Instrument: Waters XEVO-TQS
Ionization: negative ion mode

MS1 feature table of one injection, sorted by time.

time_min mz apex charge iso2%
0.22 179.511 2.9e6 - -
0.26 127.717 2.4e6 - -
0.26 380.911 2.2e6 - -
0.35 179.959 3.8e6 - -
0.44 146.603 4.0e6 - -
0.44 146.475 3.3e6 - -
0.48 147.051 4.9e6 - -
0.48 479.171 4.4e6 - -
0.53 151.405 2.9e6 - -
0.53 479.363 2.9e6 - -
0.53 451.518 2.8e6 - -
0.57 61.771 5.6e6 - -
0.62 339.557 1.4e7 - -
0.62 338.533 1.3e7 - -
0.62 326.049 1.3e7 - -
0.62 340.133 1.1e7 - -
0.62 326.241 1.1e7 - -
0.62 325.665 1.1e7 - -
0.62 325.729 1.1e7 - -
0.62 325.793 1.0e7 - -
0.62 325.921 1.0e7 - -
0.62 326.113 8.6e6 - -
0.62 339.685 7.2e6 - -
0.62 340.389 6.8e6 - -
0.70 257.103 1.4e7 - -
0.70 298.714 7.0e6 - -
0.70 222.020 6.8e6 - -
0.70 292.953 6.2e6 - -
0.75 201.214 8.9e6 - -
0.75 200.894 7.6e6 - -
0.75 200.958 7.0e6 - -
0.84 223.557 1.1e7 - -
0.84 303.387 1.1e7 - -
0.84 303.323 1.1e7 - -
0.84 303.451 1.0e7 - -
0.84 303.516 1.0e7 - -
0.84 292.761 9.6e6 - -
0.84 294.297 9.1e6 - -
0.84 292.505 7.9e6 - -
0.84 292.633 7.7e6 - -
0.84 212.225 7.6e6 - -
0.84 303.900 7.5e6 - -
0.84 301.467 7.1e6 - -
0.84 305.884 6.9e6 - -
0.84 294.361 6.5e6 - -
0.84 301.531 6.4e6 - -
0.84 225.477 5.8e6 - -
0.84 301.339 5.7e6 - -
0.84 305.180 5.0e6 - -
0.90 314.718 1.4e7 - -
0.90 312.350 1.4e7 - -
0.90 312.158 1.4e7 - -
0.90 314.975 1.3e7 - -
0.90 314.847 1.3e7 - -
0.90 312.734 1.3e7 - -
0.90 314.590 1.3e7 - -
0.90 310.301 1.3e7 - -
0.90 303.708 1.3e7 - -
0.90 208.000 1.2e7 - -
0.90 314.270 1.2e7 - -
0.90 294.681 1.2e7 - -
0.90 314.654 1.2e7 - -
0.90 303.772 1.2e7 - -
0.90 314.526 1.1e7 - -
0.90 207.552 1.1e7 - -
0.90 314.910 1.1e7 - -
0.90 207.616 1.1e7 - -
0.90 117.281 1.1e7 - -
0.90 310.365 1.1e7 - -
0.90 294.809 1.1e7 - -
0.90 294.553 1.0e7 - -
0.90 312.990 1.0e7 - -
0.90 303.836 1.0e7 - -
0.90 303.644 1.0e7 - -
0.90 303.579 1.0e7 - -
0.90 296.602 1.0e7 - -
0.90 114.336 1.0e7 - -
0.90 303.964 9.8e6 - -
0.90 223.493 9.6e6 - -
0.90 294.745 9.5e6 - -
0.90 224.005 9.5e6 - -
0.90 314.142 9.3e6 - -
0.90 292.697 9.0e6 - -
0.90 303.195 9.0e6 - -
0.90 303.259 8.8e6 - -
0.90 294.617 8.8e6 - -
0.90 146.923 8.7e6 - -
0.90 216.322 8.7e6 - -
0.90 316.639 8.6e6 - -
0.90 294.489 8.6e6 - -
0.90 207.424 8.5e6 - -
0.90 294.425 8.5e6 - -
0.90 292.441 8.2e6 - -
0.90 292.889 8.1e6 - -
0.90 146.667 7.8e6 - -
0.90 314.206 7.8e6 - -
0.90 301.659 7.7e6 - -
0.90 203.198 7.7e6 - -
0.90 305.308 7.6e6 - -
0.90 314.078 7.6e6 - -
